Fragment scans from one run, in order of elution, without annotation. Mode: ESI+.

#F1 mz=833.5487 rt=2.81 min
116.9696 | 2 / 147.1156 | 2 / 195.0357 | 15 / 196.0339 | 4 / 197.0301 | 3 / 295.1905 | 4 / 355.0641 | 2 / 502.2740 | 2 / 503.1011 | 2 / 503.1561 | 1 / 503.2676 | 37 / 503.7759 | 1 / 507.2283 | 1 / 512.2748 | 3 / 563.2591 | 1 / 578.1223 | 2 / 637.3141 | 2 / 668.4033 | 100 / 668.9106 | 10 / 743.3293 | 9 / 797.4481 | 3 / 797.4808 | 2 / 817.3638 | 12 / 817.4055 | 8 / 833.5449 | 15

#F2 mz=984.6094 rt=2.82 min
581.2417 | 10 / 637.3037 | 100 / 654.3289 | 51 / 984.6067 | 5

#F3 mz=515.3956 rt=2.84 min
57.0730 | 3 / 81.0658 | 2 / 85.1030 | 1 / 112.0283 | 3 / 131.0003 | 6 / 142.9433 | 3 / 184.9937 | 4 / 195.0409 | 2 / 223.0490 | 8 / 231.1443 | 17 / 295.1935 | 19 / 313.2147 | 6 / 313.2820 | 12 / 321.2042 | 12 / 350.2586 | 89 / 350.2876 | 2 / 353.2546 | 4 / 353.2709 | 5 / 369.2325 | 8 / 387.2411 | 17 / 409.2186 | 1 / 455.2299 | 14 / 455.2562 | 5 / 515.3952 | 100

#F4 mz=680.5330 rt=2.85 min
83.0869 | 2 / 131.0061 | 2 / 184.0706 | 4 / 223.0463 | 4 / 231.1435 | 5 / 239.2375 | 17 / 240.2397 | 13 / 241.2379 | 5 / 241.2480 | 4 / 257.2513 | 4 / 259.2513 | 2 / 295.1841 | 4 / 295.2027 | 5 / 313.2736 | 56 / 314.2763 | 64 / 315.2791 | 43 / 331.2838 | 65 / 332.2874 | 92 / 333.0032 | 2 / 333.2904 | 54 / 336.7248 | 2 / 348.3088 | 25 / 348.3349 | 3 / 349.3159 | 47 / 350.0676 | 2 / 350.2575 | 80 / 350.3170 | 32 / 350.7545 | 2 / 387.2399 | 9 / 495.3967 | 1 / 495.4107 | 3 / 513.7559 | 3 / 515.3943 | 100 / 515.8986 | 4 / 663.4380 | 2 / 680.5351 | 13

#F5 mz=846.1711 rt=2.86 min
231.1373 | 3 / 295.1864 | 8 / 313.2041 | 2 / 313.2676 | 2 / 350.2576 | 68 / 350.7593 | 38 / 387.2385 | 5 / 409.2057 | 2 / 429.2532 | 2 / 454.2083 | 11 / 454.2435 | 2 / 465.7914 | 2 / 514.2612 | 2 / 515.3941 | 73 / 515.8980 | 100 / 516.1998 | 8 / 516.2555 | 5 / 516.3982 | 2 / 516.5538 | 1 / 661.5977 | 12 / 680.5316 | 13 / 681.0328 | 41 / 681.5488 | 6 / 721.5091 | 3 / 722.4586 | 5 / 722.4870 | 13 / 722.5134 | 7 / 784.4647 | 3 / 784.4937 | 6 / 786.5595 | 3 / 846.1652 | 4

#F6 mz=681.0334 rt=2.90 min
184.0747 | 5 / 195.0347 | 13 / 223.0405 | 8 / 231.1403 | 20 / 232.9875 | 12 / 239.2467 | 9 / 240.2421 | 6 / 295.1981 | 22 / 313.2773 | 30 / 314.2697 | 14 / 314.2868 | 10 / 332.2845 | 30 / 333.2827 | 21 / 348.3104 | 4 / 349.3143 | 51 / 350.2569 | 78 / 350.2761 | 14 / 350.3177 | 12 / 350.7614 | 60 / 350.7847 | 10 / 427.0131 | 28 / 515.3939 | 69 / 515.9005 | 100 / 603.0439 | 5 / 621.0414 | 47 / 681.0240 | 15 / 681.0406 | 34

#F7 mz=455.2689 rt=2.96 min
59.0638 | 1 / 100.1140 | 1 / 261.1081 | 1 / 321.2094 | 100 / 335.0508 | 3 / 335.2422 | 1 / 339.2211 | 8 / 377.2325 | 2 / 395.2471 | 18 / 397.3228 | 3 / 438.3508 | 1 / 455.2679 | 55

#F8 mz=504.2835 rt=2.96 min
100.1208 | 2 / 102.9288 | 1 / 118.9185 | 1 / 136.9288 | 1 / 161.9629 | 4 / 174.9507 | 2 / 195.0304 | 3 / 195.0454 | 1 / 195.0581 | 1 / 205.9891 | 2 / 310.3084 | 1 / 321.1984 | 2 / 357.2924 | 5 / 395.3106 | 1 / 414.8310 | 3 / 443.2234 | 63 / 443.9429 | 2 / 443.9860 | 1 / 444.2180 | 6 / 461.2252 | 9 / 461.2523 | 2 / 469.3388 | 2 / 487.2557 | 2 / 504.2812 | 100

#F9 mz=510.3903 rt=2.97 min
86.0981 | 1 / 104.1075 | 7 / 124.9366 | 1 / 124.9994 | 1 / 166.0609 | 1 / 167.9783 | 3 / 184.0726 | 7 / 195.0391 | 1 / 283.1723 | 1 / 390.9828 | 1 / 449.2404 | 17 / 467.2430 | 1 / 492.3441 | 1 / 493.3973 | 1 / 493.4319 | 1 / 508.7898 | 1 / 510.3868 | 100

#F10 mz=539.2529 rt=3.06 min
85.1137 | 5 / 104.1025 | 9 / 107.0491 | 12 / 159.0813 | 52 / 175.0196 | 22 / 184.0735 | 32 / 185.0706 | 4 / 185.0841 | 4 / 260.9814 | 13 / 281.0594 | 14 / 383.2473 | 5 / 403.2144 | 33 / 477.2478 | 36 / 477.2752 | 6 / 498.2844 | 25 / 521.3939 | 44 / 522.3056 | 25 / 539.2525 | 100

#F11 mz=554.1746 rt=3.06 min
73.0486 | 3 / 207.0304 | 13 / 223.0640 | 31 / 225.0369 | 1 / 267.0012 | 21 / 281.0515 | 26 / 285.0121 | 2 / 297.0817 | 8 / 299.0607 | 2 / 341.0148 | 3 / 355.0714 | 70 / 371.1006 | 100 / 419.1817 | 3 / 420.1889 | 3 / 429.0898 | 3 / 445.1136 | 3 / 445.1305 | 2 / 519.1140 | 2 / 519.1428 | 4 / 537.1461 | 9 / 537.4472 | 2 / 552.4893 | 1 / 554.1746 | 15

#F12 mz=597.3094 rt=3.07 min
59.0623 | 18 / 195.0338 | 3 / 403.1983 | 1 / 403.2243 | 4 / 403.3589 | 1 / 476.9762 | 1 / 477.2444 | 1 / 499.3435 | 1 / 499.3656 | 4 / 512.3044 | 4 / 537.2796 | 7 / 597.3074 | 100

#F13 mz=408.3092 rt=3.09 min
81.0195 | 13 / 94.0273 | 5 / 108.0424 | 2 / 122.0587 | 1 / 136.0732 | 4 / 137.0798 | 1 / 149.0226 | 1 / 150.0892 | 5 / 164.1046 | 5 / 178.1201 | 8 / 192.1366 | 6 / 195.1204 | 1 / 206.1512 | 9 / 220.1695 | 8 / 221.1748 | 66 / 222.1830 | 5 / 236.1615 | 3 / 248.1609 | 6 / 249.1698 | 4 / 250.1772 | 100 / 266.1728 | 34 / 278.2068 | 1 / 294.1654 | 1 / 334.3086 | 1 / 362.3014 | 20 / 406.2908 | 21 / 408.3075 | 69

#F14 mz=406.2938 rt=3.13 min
149.0412 | 6 / 195.0394 | 9 / 207.0293 | 3 / 207.0353 | 17 / 214.9641 | 2 / 223.0638 | 23 / 248.1579 | 19 / 266.1763 | 22 / 281.0499 | 6 / 281.0676 | 4 / 283.2451 | 2 / 283.2617 | 15 / 297.0870 | 2 / 297.2818 | 26 / 313.2629 | 9 / 371.3159 | 15 / 371.3335 | 2 / 389.1047 | 2 / 389.2996 | 7 / 389.3228 | 21 / 406.2888 | 100

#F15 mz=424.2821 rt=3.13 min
85.0331 | 8 / 100.1110 | 2 / 133.0842 | 2 / 133.0997 | 1 / 141.1121 | 1 / 149.0212 | 14 / 167.0329 | 5 / 177.1105 | 5 / 195.0345 | 3 / 230.2439 | 3 / 237.1488 | 66 / 239.1466 | 17 / 266.1436 | 25 / 308.2923 | 15 / 323.2291 | 2 / 364.3082 | 7 / 389.3372 | 4 / 406.3205 | 6 / 407.2314 | 6 / 407.3154 | 2 / 407.3358 | 24 / 422.2638 | 19 / 424.2791 | 100

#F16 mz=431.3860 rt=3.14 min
59.0614 | 3 / 81.0695 | 4 / 97.1008 | 2 / 101.1166 | 2 / 107.0881 | 1 / 116.9681 | 20 / 127.0789 | 2 / 131.0915 | 3 / 134.9778 | 3 / 145.0965 | 2 / 147.1155 | 1 / 149.1355 | 4 / 152.9889 | 2 / 173.1340 | 8 / 175.1504 | 7 / 191.1409 | 3 / 193.1558 | 2 / 195.0346 | 85 / 208.1694 | 5 / 209.1765 | 3 / 226.1818 | 3 / 228.1777 | 1 / 228.2003 | 3 / 237.0834 | 100 / 244.1920 | 18 / 311.0474 | 2 / 311.2939 | 2 / 312.2930 | 13 / 312.3016 | 11 / 321.2090 | 11 / 321.2310 | 3 / 395.2423 | 10 / 414.2333 | 3 / 431.3826 | 81

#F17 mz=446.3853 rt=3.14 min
59.0620 | 68 / 60.0636 | 19 / 267.1955 | 3 / 336.1854 | 18 / 411.3444 | 8 / 446.3831 | 100

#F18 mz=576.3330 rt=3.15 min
59.0641 | 4 / 100.1103 | 4 / 119.0866 | 46 / 133.0641 | 7 / 133.0789 | 2 / 195.0341 | 27 / 263.1296 | 46 / 277.1207 | 5 / 294.1472 | 10 / 379.2858 | 5 / 397.2034 | 17 / 411.1769 | 14 / 458.2502 | 9 / 500.3434 | 6 / 531.2725 | 100 / 559.3071 | 10 / 574.4854 | 10 / 576.3318 | 44

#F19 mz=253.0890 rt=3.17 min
59.0627 | 39 / 88.9371 | 3 / 114.9524 | 3 / 116.9682 | 69 / 134.9782 | 6 / 152.9888 | 3 / 195.0361 | 100 / 236.1696 | 1 / 253.0894 | 10

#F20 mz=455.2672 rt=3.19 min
232.9843 | 3 / 261.1156 | 5 / 321.2097 | 100 / 339.2256 | 6 / 395.2470 | 25 / 395.2756 | 6 / 396.3142 | 2 / 455.2659 | 53

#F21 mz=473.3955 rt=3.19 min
59.0649 | 10 / 70.0678 | 4 / 88.0760 | 53 / 100.1137 | 6 / 116.9683 | 25 / 134.9810 | 3 / 173.1343 | 7 / 195.0359 | 100 / 217.0224 | 3 / 237.0843 | 34 / 244.1776 | 16 / 279.0917 | 63 / 310.2162 | 2 / 385.1623 | 4 / 413.2150 | 21 / 420.2376 | 2

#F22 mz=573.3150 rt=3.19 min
116.9689 | 3 / 119.0831 | 4 / 119.0919 | 2 / 133.0659 | 2 / 133.1002 | 6 / 134.9791 | 2 / 161.1316 | 16 / 195.0357 | 23 / 217.0177 | 100 / 263.1205 | 1 / 379.2801 | 20 / 411.1849 | 1 / 439.2493 | 2 / 532.2256 | 14 / 573.3138 | 60

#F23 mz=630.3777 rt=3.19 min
100.1116 | 24 / 119.0872 | 12 / 133.0636 | 5 / 217.1191 | 2 / 235.1457 | 1 / 237.0812 | 1 / 243.0971 | 1 / 263.1248 | 3 / 279.1268 | 1 / 283.2768 | 1 / 307.1246 | 1 / 313.2737 | 1 / 373.1028 | 1 / 397.1956 | 8 / 397.2237 | 1 / 411.1649 | 1 / 411.1835 | 1 / 504.9795 | 3 / 512.0595 | 3 / 518.9714 | 2 / 531.0218 | 2 / 531.2703 | 47 / 613.4554 | 3 / 630.3752 | 100

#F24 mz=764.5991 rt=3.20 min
220.1774 | 10 / 221.1783 | 37 / 250.1736 | 12 / 266.1753 | 3 / 309.2054 | 18 / 362.3054 | 39 / 379.2728 | 20 / 406.2957 | 7 / 408.3067 | 100 / 420.1768 | 10 / 420.2173 | 10 / 480.2310 | 7 / 600.2527 | 12 / 628.4689 | 8 / 636.4905 | 9 / 668.5398 | 4 / 701.4716 | 13 / 704.4936 | 40 / 764.5915 | 23

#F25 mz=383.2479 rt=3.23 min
309.2075 | 1 / 323.2254 | 100 / 324.2305 | 2 / 341.2345 | 10 / 383.2524 | 14

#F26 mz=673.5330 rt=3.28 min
195.0326 | 2 / 329.2429 | 100 / 367.2781 | 11 / 367.2924 | 4 / 389.2632 | 3 / 479.2958 | 3 / 548.0305 | 2 / 560.0715 | 2 / 574.4033 | 1 / 590.1093 | 1 / 613.4922 | 3 / 613.5286 | 2 / 656.4705 | 1 / 673.5346 | 44

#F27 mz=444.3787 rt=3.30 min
59.0628 | 99 / 83.0871 | 3 / 100.1129 | 32 / 309.2062 | 3 / 309.2187 | 1 / 310.2146 | 19 / 311.2846 | 1 / 323.2098 | 3 / 323.2264 | 12 / 324.2292 | 39 / 325.1255 | 1 / 325.2321 | 3 / 328.2188 | 2 / 341.2436 | 1 / 341.2599 | 2 / 342.2432 | 6 / 383.2440 | 3 / 384.2546 | 23 / 399.2545 | 1 / 444.3818 | 100

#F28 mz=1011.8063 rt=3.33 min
309.2102 | 5 / 323.2227 | 1 / 443.0014 | 1 / 443.2729 | 1 / 635.5023 | 1 / 653.5015 | 3 / 653.5308 | 1 / 665.4437 | 1 / 667.5203 | 100 / 668.5240 | 1 / 685.5242 | 3 / 727.4624 | 3 / 727.5383 | 11 / 951.6859 | 2 / 951.7347 | 2 / 951.7984 | 8 / 994.5587 | 2 / 1011.8141 | 64

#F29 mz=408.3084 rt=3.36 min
59.0636 | 1 / 81.0199 | 17 / 94.0272 | 7 / 108.0422 | 2 / 122.0586 | 2 / 136.0737 | 4 / 137.0810 | 1 / 149.0231 | 4 / 150.0893 | 6 / 151.0974 | 2 / 164.1042 | 6 / 165.1121 | 1 / 178.1207 | 9 / 179.1269 | 1 / 192.1360 | 6 / 206.1518 | 10 / 220.1667 | 9 / 221.1753 | 80 / 222.1839 | 5 / 236.1613 | 4 / 248.1614 | 4 / 249.1684 | 4 / 249.2039 | 1 / 250.1777 | 100 / 266.1721 | 30 / 278.2088 | 1 / 294.1685 | 4 / 295.1756 | 1 / 334.3063 | 2 / 362.3026 | 22 / 391.2807 | 2 / 391.3375 | 1 / 408.3091 | 48

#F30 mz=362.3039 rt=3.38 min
57.0718 | 4 / 67.0542 | 1 / 69.0747 | 1 / 71.0862 | 3 / 81.0718 | 2 / 83.0865 | 2 / 85.1027 | 3 / 95.0866 | 4 / 98.9748 | 1 / 109.1022 | 5 / 123.1154 | 2 / 137.1323 | 2 / 151.1496 | 1 / 235.2382 | 1 / 253.2536 | 29 / 271.2640 | 7 / 326.2498 | 1 / 327.2900 | 100 / 345.2993 | 56

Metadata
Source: Mus musculus
Strain: BL6 (C57BL/6J)
Treatment: control diet
Time: 36 weeks of age
Material: sciatic nerve
Genotype: db/+ heterozygote
Method: QTOF positive mode
Project: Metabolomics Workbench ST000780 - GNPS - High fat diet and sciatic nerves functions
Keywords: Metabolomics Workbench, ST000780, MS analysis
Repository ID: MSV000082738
